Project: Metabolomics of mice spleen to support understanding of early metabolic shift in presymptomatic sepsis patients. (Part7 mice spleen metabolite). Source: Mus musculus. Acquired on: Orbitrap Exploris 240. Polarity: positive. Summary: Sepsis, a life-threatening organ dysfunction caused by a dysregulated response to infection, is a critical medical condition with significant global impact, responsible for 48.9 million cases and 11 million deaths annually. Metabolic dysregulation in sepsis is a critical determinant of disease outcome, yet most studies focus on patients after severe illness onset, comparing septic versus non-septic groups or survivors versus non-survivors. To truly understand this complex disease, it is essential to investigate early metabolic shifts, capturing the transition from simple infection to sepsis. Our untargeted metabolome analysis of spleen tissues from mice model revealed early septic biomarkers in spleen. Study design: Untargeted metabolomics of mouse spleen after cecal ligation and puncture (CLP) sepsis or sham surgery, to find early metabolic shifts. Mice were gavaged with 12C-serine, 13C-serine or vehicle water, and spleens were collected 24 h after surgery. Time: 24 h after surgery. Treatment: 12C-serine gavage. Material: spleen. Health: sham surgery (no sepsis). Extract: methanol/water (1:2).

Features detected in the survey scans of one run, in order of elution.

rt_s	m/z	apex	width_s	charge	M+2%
426	933.073	4.6e5	4	-	-
426	940.182	4.4e5	3	-	-
426	805.917	4.4e5	3	-	-
426	770.790	4.4e5	3	-	-
426	763.391	4.1e5	3	-	-
426	933.674	4.0e5	3	-	-
426	763.223	3.6e5	5	3	-
426	704.973	3.6e5	3	-	-
426	746.157	3.6e5	3	-	-
426	772.425	3.6e5	3	-	-
426	774.328	3.5e5	3	-	-
426	939.628	3.3e5	3	3	-
426	774.145	3.2e5	3	-	-
426	667.059	3.2e5	3	-	-
426	773.964	3.1e5	3	-	-
427	721.424	9.5e5	3	3	-
427	511.328	8.2e5	3	2	-
427	88.022	7.1e5	3	-	-
427	245.138	4.2e5	2	-	-
427	167.107	3.7e5	21	-	-
428	241.204	2.0e6	3	2	-
428	366.236	6.3e5	3	-	-
428	682.959	3.7e5	3	-	-
428	696.400	3.2e5	3	-	-
428	159.065	2.5e6	5	1	-
428	852.442	2.0e6	3	2	-
428	344.254	1.6e6	3	-	-
428	682.557	1.5e6	3	-	-
428	682.356	1.4e6	3	-	-
428	682.757	9.4e5	3	-	-
428	533.341	8.5e5	3	2	-
428	682.156	7.5e5	3	-	-
428	815.021	5.3e5	3	-	-
428	280.238	4.3e5	3	-	-
428	568.798	4.2e5	3	-	-
428	815.218	3.3e5	3	-	-
429	627.688	2.7e6	3	3	-
429	219.138	8.0e5	3	-	-
429	555.354	7.9e5	3	-	-
429	366.176	6.5e5	3	-	-
429	335.134	5.7e5	3	-	-
429	301.162	5.5e5	3	-	-
429	373.090	5.3e5	3	-	-
429	229.143	5.2e5	3	-	-
429	780.692	5.2e5	3	-	-
429	659.052	4.0e5	3	3	-
429	815.419	3.4e5	3	-	-
429	794.948	3.3e5	3	-	-
429	926.466	3.2e5	3	-	-
430	922.271	2.5e6	3	-	-
430	753.888	2.3e6	3	-	-
430	768.059	2.3e6	3	-	-
430	753.720	1.8e6	3	3	-
430	904.464	1.6e6	3	-	-
430	922.470	1.6e6	3	-	-
430	697.899	1.3e6	3	2	-
430	754.222	1.3e6	3	-	-
430	904.664	1.3e6	3	-	-
430	921.469	1.3e6	3	-	-
430	552.843	1.0e6	3	2	-
430	904.264	9.8e5	3	-	-
430	697.648	9.0e5	3	2	-
430	229.227	9.0e5	3	-	-
430	904.865	8.7e5	3	-	-
430	753.554	7.8e5	3	1	-
430	780.442	6.9e5	3	-	-
430	658.767	6.7e5	3	-	-
430	905.065	5.1e5	3	-	-
430	904.063	5.1e5	4	-	-
430	658.912	5.0e5	3	-	-
430	794.696	4.6e5	3	-	-
430	777.378	4.3e5	3	-	-
430	772.056	3.8e5	3	-	-
430	777.544	3.7e5	3	-	-
430	241.141	3.7e5	4	-	-
430	658.624	3.5e5	3	-	-
430	765.784	3.4e5	3	-	-
430	926.265	3.4e5	3	-	-
430	797.461	3.0e5	3	-	-
430	332.197	1.5e6	3	-	-
430	536.342	9.3e5	3	-	-
430	614.838	8.1e5	2	-	-
430	577.367	7.2e5	3	2	-
430	780.231	6.2e5	4	3	-
430	780.065	5.2e5	3	3	-
430	936.078	4.7e5	3	-	-
430	223.130	4.6e5	4	-	-
430	173.117	4.3e5	4	-	-
430	936.277	4.3e5	3	-	-
430	107.085	4.3e5	7	-	-
430	936.478	3.6e5	3	-	-
430	321.131	3.1e5	3	-	-
431	811.249	1.9e6	3	-	-
431	973.498	1.6e6	3	-	-
431	695.501	1.5e6	3	-	-
431	695.644	1.4e6	3	-	-
431	811.082	1.4e6	3	3	-
431	973.297	1.3e6	3	-	-
431	811.583	1.3e6	3	-	-
431	973.699	1.3e6	3	-	-
431	973.097	1.1e6	3	1	-
431	695.357	9.4e5	3	-	-
431	695.787	9.0e5	3	-	-
431	695.930	7.1e5	3	-	-
431	973.898	6.7e5	3	-	-
431	796.743	6.1e5	5	3	-
431	599.380	6.0e5	3	2	-
431	972.896	5.9e5	3	-	-
431	796.576	5.9e5	3	3	-
431	810.915	5.8e5	3	1	-
431	955.891	5.5e5	3	-	-
431	695.214	5.0e5	3	-	-
431	956.091	5.0e5	3	-	-
431	378.239	4.9e5	3	-	-
431	683.211	4.8e5	3	-	-
431	830.354	4.3e5	3	-	-
431	830.457	4.1e5	4	-	-
431	683.068	3.9e5	3	-	-
431	830.255	3.7e5	4	-	-
431	955.690	3.6e5	5	-	-
431	956.292	3.4e5	3	-	-
431	683.354	3.0e5	3	-	-
432	443.323	6.3e5	3	-	-
432	805.432	5.6e5	3	2	-
432	644.748	4.8e5	3	-	-
432	682.926	3.5e5	3	-	-
432	736.779	3.4e5	2	-	-
432	805.682	9.7e5	3	2	-
432	726.095	4.3e5	3	3	-
432	701.402	3.4e5	3	-	-
432	644.547	3.0e5	3	-	-
433	782.423	8.5e5	3	3	-
433	273.167	6.9e5	5	-	-
433	472.302	5.2e5	3	-	-
433	117.091	3.6e5	7	-	-
434	331.142	9.7e5	3	-	-
434	233.115	3.5e5	3	-	-
434	809.915	4.8e5	3	2	-
435	332.197	1.4e6	3	-	-
435	155.047	1.4e6	3	-	-
435	177.112	1.3e6	3	-	-
435	103.039	1.1e6	3	-	-
435	327.170	1.1e6	3	-	-
435	199.094	9.2e5	3	-	-
435	127.015	6.1e5	3	-	-
435	354.179	5.1e5	3	-	-
435	121.049	4.6e5	3	-	-
435	101.060	4.2e5	5	-	-
435	366.181	3.8e5	3	-	-
435	750.007	3.6e5	3	-	-
436	635.411	1.2e6	3	-	-
436	664.030	7.9e5	3	3	-
436	181.071	4.1e5	3	-	-
437	88.022	9.8e5	3	-	-
437	179.107	9.7e5	5	-	-
437	151.112	7.7e5	3	-	-
437	223.130	6.8e5	3	-	-
437	179.961	6.5e5	3	-	-
437	202.144	6.0e5	3	-	-
437	133.101	5.7e5	3	-	-
437	171.102	5.3e5	3	-	-
437	93.070	4.0e5	4	-	-
437	183.102	3.6e5	25	-	-
437	163.061	3.6e5	3	-	-
437	142.123	2.9e5	3	-	-
438	231.207	2.1e6	3	-	-
438	211.094	1.3e6	3	-	-
438	658.879	1.1e6	3	2	-
438	725.380	1.0e6	3	3	-
438	834.438	6.2e5	3	-	-
438	834.689	6.2e5	3	-	-
438	203.128	5.8e5	3	-	-
438	189.112	5.8e5	3	-	-
438	149.060	4.6e5	3	-	-
438	841.854	4.3e5	5	-	-
438	123.117	3.8e5	9	-	-
438	834.187	3.6e5	5	-	-
438	367.238	2.3e6	3	-	-
438	756.744	6.5e5	4	3	-
438	289.122	6.5e5	3	-	-
439	204.105	1.0e6	3	-	-
439	756.911	6.7e5	3	-	-
439	648.925	6.1e5	3	-	-
439	860.460	5.2e5	5	-	-
439	648.782	4.7e5	3	-	-
439	860.793	3.7e5	4	-	-
439	195.138	3.6e5	7	-	-
439	452.241	3.5e5	3	-	-
439	101.096	1.7e6	3	-	-
439	227.125	1.7e6	3	-	-
439	172.133	1.6e6	5	-	-
439	185.115	9.7e5	3	-	-
439	155.107	8.9e5	7	-	-
439	83.086	6.3e5	3	-	-
439	173.117	4.2e5	6	-	-
439	109.101	3.7e5	15	-	-
439	154.123	3.0e5	3	-	-
440	213.160	7.1e5	3	-	-
440	195.099	6.0e5	3	-	-
441	129.091	7.8e5	3	-	-
442	198.149	9.9e5	3	-	-
442	780.403	8.0e5	3	-	-
443	89.071	1.5e6	3	-	-
443	780.201	8.7e5	3	-	-
443	177.127	8.6e5	3	-	-
443	779.999	8.0e5	3	-	-
443	186.149	6.6e5	4	-	-
443	255.207	2.4e6	3	-	-
443	222.146	1.8e6	3	-	-
443	207.159	1.6e6	3	-	-
443	151.096	5.2e5	10	-	-
444	261.127	2.9e6	3	-	-
444	183.138	1.2e6	3	-	-
444	95.086	1.1e6	3	-	-
444	69.045	5.5e5	73	-	-
444	85.065	3.2e5	3	-	-
445	862.779	3.1e6	3	-	-
445	457.339	2.9e6	3	-	-
445	818.194	2.0e6	3	2	-
445	818.445	1.8e6	3	-	-
445	654.957	1.6e6	3	-	-
445	479.321	8.4e5	5	-	-
446	739.776	3.0e6	3	-	-
446	796.759	2.4e6	2	-	-
446	796.643	2.3e6	3	-	-
446	828.508	2.3e6	5	-	-
446	796.335	2.2e6	6	1	37
446	828.468	2.1e6	3	-	-
446	350.181	2.1e6	3	-	-
446	739.846	2.0e6	4	-	-
446	767.877	2.0e6	3	1	-
446	797.295	1.9e6	5	-	-
446	828.944	1.7e6	3	-	-
446	900.246	1.5e6	3	-	-
446	766.842	1.5e6	4	-	-
446	739.526	1.4e6	4	-	-
446	798.681	1.3e6	3	-	-
446	740.489	1.3e6	3	-	-
446	739.490	1.3e6	3	-	-
446	863.653	1.3e6	3	-	-
446	900.072	1.2e6	3	-	-
446	714.266	1.1e6	4	-	-
446	767.804	1.0e6	4	-	-
446	941.164	9.8e5	3	-	-
446	863.031	9.6e5	4	-	-
446	768.467	8.4e5	2	-	-
447	828.186	3.0e6	3	1	-
447	828.227	2.7e6	4	-	-
447	828.307	2.6e6	4	-	-
447	828.348	2.5e6	3	-	-
447	766.878	2.3e6	3	3	-
447	862.862	2.2e6	4	-	-
447	862.904	2.2e6	3	-	-
447	796.296	2.0e6	4	-	-
447	862.608	2.0e6	4	-	-
447	796.681	1.9e6	4	-	-
447	739.562	1.9e6	3	-	-
447	900.202	1.7e6	3	-	-
447	900.116	1.6e6	4	-	-
447	862.736	1.6e6	5	1	-
447	767.839	1.6e6	5	-	-
447	900.157	1.5e6	3	-	-
447	900.380	1.5e6	3	-	-
447	941.077	1.4e6	3	-	-
447	796.720	1.3e6	7	-	-
447	767.395	1.2e6	3	-	-
447	769.098	1.1e6	4	-	-
447	829.101	9.3e5	4	-	-
447	798.488	7.6e5	4	-	-
447	828.428	2.6e6	5	-	-
447	767.249	2.2e6	4	-	-
447	941.214	2.1e6	2	-	-
447	543.629	2.1e6	2	-	-
447	828.067	1.7e6	3	-	-
447	830.422	1.6e6	4	-	-
447	768.986	1.6e6	4	-	-
447	828.670	1.6e6	4	-	-
447	543.462	1.6e6	2	-	-
447	798.563	1.4e6	5	-	-
447	796.256	1.4e6	5	-	-
447	900.336	1.2e6	5	-	-
447	714.196	1.0e6	5	-	-
447	739.884	9.9e5	4	-	-
447	940.891	9.9e5	4	-	-
447	714.058	9.8e5	4	-	-
447	820.432	9.4e5	3	-	-
447	714.164	8.7e5	3	-	-
447	728.608	7.8e5	3	-	-
447	203.086	6.9e5	10	-	-
447	798.754	6.5e5	5	-	-
447	933.763	6.2e5	3	-	-
447	714.369	6.1e5	4	-	-
448	566.313	3.1e6	3	-	-
448	202.078	2.3e6	10	-	-
448	942.180	2.2e6	2	3	-
448	566.514	1.6e6	2	-	-
448	773.639	1.5e6	3	-	-
448	773.837	1.3e6	5	-	-
448	645.201	1.3e6	2	-	-
449	309.227	1.5e6	5	-	-
449	458.342	7.8e5	5	-	-
449	550.885	9.8e5	3	-	-
450	963.543	2.0e6	3	-	-
450	775.632	1.8e6	3	-	-
450	963.294	1.6e6	3	2	-
450	775.432	1.5e6	3	-	-
450	775.233	1.4e6	3	-	-
450	781.619	6.3e5	3	-	-
450	167.107	4.6e5	13	-	-
451	709.380	3.0e6	2	-	-
451	709.130	2.9e6	3	-	-
451	717.114	2.8e6	3	2	-
451	716.863	2.5e6	3	2	-
451	563.710	2.3e6	3	-	-
451	708.879	1.5e6	4	-	-
451	944.837	1.1e6	3	3	-
451	964.045	8.8e5	3	-	-
451	965.493	2.6e6	3	2	-
451	965.745	2.4e6	3	-	-
451	966.247	1.2e6	3	-	-
451	965.243	9.9e5	3	-	-
451	772.799	5.8e5	3	-	-
452	155.107	6.4e5	6	-	-
452	293.196	5.3e5	3	-	-
453	212.165	1.2e6	3	-	-
455	236.072	2.0e6	3	-	-
455	158.027	1.9e6	3	-	-
455	109.065	6.0e5	3	-	-
455	83.085	5.2e5	4	-	-
455	214.180	1.9e6	3	-	-
455	268.188	8.4e5	3	-	-
455	197.151	8.2e5	3	-	-
455	891.153	7.2e5	3	3	-
455	151.112	4.6e5	3	-	-
456	287.149	2.0e6	3	-	-
456	347.170	1.1e6	3	-	-
456	743.623	8.4e5	3	-	-
456	236.162	7.9e5	3	-	-
456	619.688	7.0e5	3	-	-
456	743.420	6.8e5	4	-	-
456	619.855	6.6e5	3	-	-
456	743.227	3.6e5	5	-	-
456	227.127	3.2e5	9	-	-
457	207.138	2.4e6	3	-	-
457	247.130	9.9e5	3	-	-
457	203.128	1.5e6	3	-	-
457	685.882	1.4e6	3	-	-
457	216.196	7.6e5	2	-	-
457	439.278	7.5e5	3	-	-
457	686.215	6.7e5	3	-	-
457	822.857	6.5e5	3	-	-
457	225.110	6.2e5	3	-	-
457	822.657	5.5e5	3	-	-
457	823.054	5.3e5	3	-	-
457	238.179	4.7e5	5	-	-
457	185.117	4.1e5	10	-	-
458	669.370	1.3e6	3	2	-
458	181.122	1.1e6	3	-	-
458	685.714	1.0e6	3	3	-
458	669.119	8.7e5	3	2	-
458	483.304	8.5e5	3	-	-
458	461.291	8.5e5	3	2	-
458	823.256	5.6e5	3	-	-
459	505.317	8.2e5	3	-	-
459	527.330	7.3e5	3	-	-
459	549.343	7.0e5	3	-	-
459	743.080	4.1e5	3	-	-
459	628.604	1.4e6	3	2	-
459	381.254	1.2e6	3	-	-
459	628.353	1.1e6	3	2	-
459	586.040	8.3e5	3	-	-
459	693.217	6.7e5	3	-	-
459	585.897	6.6e5	3	-	-
459	571.356	5.1e5	3	-	-
459	837.804	4.5e5	4	-	-
460	820.655	2.6e6	3	-	-
460	87.044	2.5e6	3	-	-
460	819.652	2.5e6	3	-	-
460	205.143	1.3e6	3	-	-
460	687.209	9.2e5	3	-	-
460	824.649	8.1e5	3	-	-
460	687.042	7.0e5	3	3	-
460	692.533	6.6e5	3	-	-
460	586.184	6.4e5	3	-	-
460	824.450	6.0e5	3	-	-
460	824.249	5.4e5	2	-	-
460	187.133	5.3e5	3	-	-
460	687.543	4.4e5	3	-	-
460	824.851	4.3e5	3	-	-
460	692.699	4.1e5	3	-	-
460	137.096	3.5e5	3	-	-
460	209.115	3.1e5	3	-	-
461	332.161	2.7e6	3	1	-
461	257.222	1.3e6	3	-	-
461	337.116	7.7e5	3	-	-
461	315.134	6.7e5	3	-	-
461	144.138	6.6e5	3	-	-
461	241.141	6.5e5	3	-	-
461	186.149	6.4e5	3	-	-
461	201.149	3.4e5	7	-	-
